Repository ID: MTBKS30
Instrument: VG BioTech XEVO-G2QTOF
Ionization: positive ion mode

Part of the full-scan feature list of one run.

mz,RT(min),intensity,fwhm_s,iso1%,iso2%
140.994,13.03,2.1e2,12,-,-
147.969,13.03,1.7e2,6,-,-
178.467,13.03,1.4e2,4,-,-
159.964,13.04,4.0e2,6,-,-
172.956,13.04,2.2e2,10,-,-
128.966,13.04,1.3e2,4,-,-
137.991,13.04,1.3e2,4,-,-
90.008,13.06,2.1e2,11,-,-
202.952,13.07,6.3e2,20,19,-
181.982,13.07,2.5e2,6,-,-
169.964,13.08,4.8e2,12,-,-
186.984,13.08,3.6e2,4,-,-
114.967,13.08,2.8e2,7,-,-
174.956,13.08,1.4e2,11,-,-
156.966,13.11,4.9e2,17,-,-
142.961,13.11,4.1e2,7,-,-
183.963,13.11,1.7e2,8,-,-
111.968,13.11,1.4e2,7,-,-
139.965,13.12,4.9e2,7,-,-
131.927,13.12,1.3e2,14,-,-
238.926,13.12,1.3e2,7,-,-
140.951,13.13,2.8e2,3,-,-
110.523,13.13,2.7e2,3,-,-
219.928,13.13,2.4e2,3,48,-
137.962,13.13,2.3e2,13,-,-
143.035,13.13,1.9e2,9,-,-
147.972,13.13,1.8e2,7,-,-
138.480,13.13,1.7e2,14,-,-
115.965,13.15,2.6e2,6,-,-
140.998,13.15,2.4e2,8,-,-
172.984,13.15,1.4e2,4,-,-
180.987,13.15,1.3e2,11,-,-
143.041,13.16,1.5e2,11,-,-
169.979,13.17,5.8e2,6,-,-
159.968,13.18,4.3e2,5,-,-
145.951,13.18,1.4e2,10,-,-
141.985,13.18,1.4e2,5,-,-
102.015,13.18,1.3e2,15,-,-
208.944,13.19,1.6e2,3,-,-
102.012,13.19,1.3e2,7,-,-
131.930,13.21,1.6e2,5,-,-
171.994,13.22,6.9e2,14,-,-
137.965,13.22,1.7e2,4,-,-
303.888,13.22,1.7e2,5,-,-
145.957,13.22,1.5e2,7,-,-
180.990,13.25,2.2e2,21,-,-
187.963,13.25,1.8e2,8,-,-
143.955,13.26,2.6e2,7,-,-
128.971,13.26,2.3e2,16,-,-
142.962,13.27,4.3e2,7,-,-
258.885,13.27,2.9e2,15,-,-
97.966,13.27,2.6e2,7,-,-
147.929,13.27,1.5e2,5,-,-
110.520,13.28,1.9e2,7,-,-
172.977,13.28,1.6e2,4,-,-
145.928,13.28,1.6e2,4,-,-
193.923,13.28,1.5e2,8,-,-
114.970,13.29,2.2e2,4,-,-
158.006,13.30,4.3e2,5,-,-
96.961,13.30,4.0e2,28,-,-
102.015,13.30,1.6e2,2,-,-
172.955,13.31,1.8e2,5,-,-
142.959,13.32,6.1e2,16,-,-
98.512,13.32,2.8e2,9,-,-
193.929,13.32,1.9e2,6,-,-
184.985,13.34,5.5e2,13,-,-
169.977,13.34,3.8e2,4,-,-
184.961,13.34,1.9e2,7,-,-
140.995,13.34,1.5e2,11,-,-
154.991,13.35,5.0e2,3,-,-
161.970,13.35,1.6e2,7,-,-
180.992,13.35,1.6e2,8,-,-
241.885,13.36,1.8e2,6,-,-
112.958,13.39,1.4e2,12,-,-
187.959,13.40,1.7e2,10,-,-
126.960,13.40,1.5e2,5,-,-
117.938,13.40,2.6e2,7,-,-
160.964,13.40,1.6e2,2,-,-
141.983,13.40,1.4e2,8,-,-
258.893,13.41,1.3e2,5,-,-
202.948,13.42,2.5e2,3,-,-
135.943,13.43,6.0e2,8,-,-
102.011,13.43,1.3e2,9,-,-
154.968,13.45,2.6e2,8,16,-
111.018,13.45,1.9e2,3,-,-
258.880,13.46,2.8e2,4,-,-
154.986,13.46,1.6e2,8,-,-
130.003,13.46,1.5e2,4,-,-
126.971,13.46,1.5e2,13,-,-
169.974,13.47,3.2e2,2,-,-
117.933,13.48,2.9e2,14,-,-
202.950,13.48,1.9e2,6,-,-
275.890,13.49,2.3e2,4,-,-
161.967,13.49,1.8e2,7,-,-
89.508,13.49,1.6e2,6,-,-
161.970,13.52,1.8e2,3,-,-
169.977,13.54,1.6e2,3,-,-
163.940,13.55,4.4e2,15,-,-
258.885,13.56,2.6e2,3,-,-
154.964,13.56,2.6e2,6,-,-
114.968,13.56,1.3e2,3,-,-
241.878,13.57,1.3e2,2,-,-
100.934,13.57,1.9e2,3,-,-
145.953,13.58,2.6e2,8,-,-
136.950,13.58,2.5e2,2,-,-
111.967,13.58,1.4e2,6,-,-
156.964,13.58,3.0e2,5,-,-
187.960,13.59,2.4e2,6,-,-
169.973,13.59,1.8e2,3,-,-
172.977,13.59,1.3e2,9,-,-
241.885,13.61,1.6e2,3,-,-
112.020,13.61,1.4e2,4,-,-
187.966,13.61,1.3e2,5,-,-
182.958,13.62,2.5e2,4,-,-
96.964,13.62,1.5e2,4,-,-
202.952,13.63,2.4e2,3,-,-
107.950,13.63,3.1e2,18,-,-
141.000,13.63,1.5e2,7,-,-
143.963,13.67,4.3e2,4,-,-
187.957,13.67,1.5e2,6,-,-
183.985,13.67,1.3e2,3,-,-
147.931,13.67,1.5e2,3,-,-
89.940,13.67,1.4e2,11,-,-
161.970,13.68,2.1e2,10,-,-
106.992,13.68,1.4e2,4,-,-
193.931,13.69,1.5e2,2,-,-
146.933,13.69,4.2e2,5,-,-
154.968,13.69,3.4e2,7,-,-
142.962,13.70,5.5e2,3,-,-
263.869,13.70,1.4e2,3,-,-
241.881,13.71,1.5e2,4,-,-
112.956,13.72,1.3e2,7,-,-
100.931,13.73,2.0e2,8,-,-
235.870,13.73,1.4e2,3,-,-
164.948,13.74,2.4e2,2,-,-
136.947,13.75,1.6e2,3,-,-
114.971,13.75,1.4e2,5,-,-
163.940,13.77,6.4e2,18,-,-
186.978,13.77,2.8e2,2,-,-
182.960,13.77,2.8e2,2,-,-
126.972,13.77,1.4e2,4,-,-
130.009,13.77,2.3e2,5,-,-
184.989,13.78,2.3e2,3,-,-
159.968,13.81,8.4e2,47,-,-
143.959,13.81,7.6e2,7,-,-
161.967,13.81,2.0e2,5,-,-
102.011,13.81,1.5e2,3,-,-
142.959,13.82,5.9e2,11,-,-
146.937,13.82,4.8e2,13,-,-
100.934,13.82,2.1e2,5,-,-
235.873,13.82,2.1e2,5,-,-
111.969,13.82,1.5e2,7,-,-
202.946,13.83,1.5e2,2,-,-
241.887,13.83,1.5e2,2,-,-
131.930,13.84,1.6e2,13,-,-
241.880,13.84,1.4e2,6,-,-
139.963,13.85,6.1e2,9,-,-
149.930,13.86,1.9e2,2,-,-
263.866,13.86,2.1e2,3,-,-
187.960,13.86,1.5e2,2,-,-
107.951,13.87,3.0e2,4,-,-
145.953,13.87,2.0e2,3,-,-
182.963,13.88,2.3e2,9,-,-
97.968,13.88,4.7e2,6,-,-
193.927,13.89,1.5e2,3,-,-
146.938,13.90,7.4e2,5,-,-
258.887,13.90,2.4e2,7,-,-
117.938,13.90,1.9e2,5,-,-
107.948,13.91,2.3e2,4,-,-
131.969,13.91,1.8e2,2,-,-
187.964,13.91,1.7e2,10,-,-
116.947,13.91,1.7e2,6,-,-
130.008,13.91,1.5e2,4,-,-
159.965,13.92,4.6e2,5,-,-
117.931,13.95,2.9e2,6,-,-
140.995,13.95,2.0e2,7,-,-
156.966,13.96,2.4e2,6,-,-
100.933,13.96,1.7e2,9,-,-
171.149,13.97,1.4e2,4,-,-
142.961,13.97,5.9e2,20,-,-
146.937,13.97,5.8e2,12,-,-
223.066,13.97,1.7e2,3,-,-
145.958,13.98,1.9e2,8,-,-
246.863,13.98,1.5e2,6,-,-
147.931,13.98,1.3e2,7,-,-
161.971,13.99,1.9e2,6,-,-
136.953,14.01,4.8e2,17,-,-
154.966,14.01,2.0e2,13,-,-
116.947,14.01,1.7e2,4,-,-
182.960,14.04,1.7e2,8,-,-
100.931,14.06,1.7e2,6,-,-
154.968,14.06,1.5e2,5,-,-
130.006,14.07,2.2e2,3,-,-
139.967,14.07,1.9e2,4,-,-
139.960,14.10,3.4e2,3,-,-
164.946,14.10,3.0e2,10,-,-
241.882,14.10,1.9e2,6,-,-
107.947,14.10,1.8e2,5,-,-
171.991,14.11,1.3e2,2,-,-
161.970,14.12,1.9e2,3,-,-
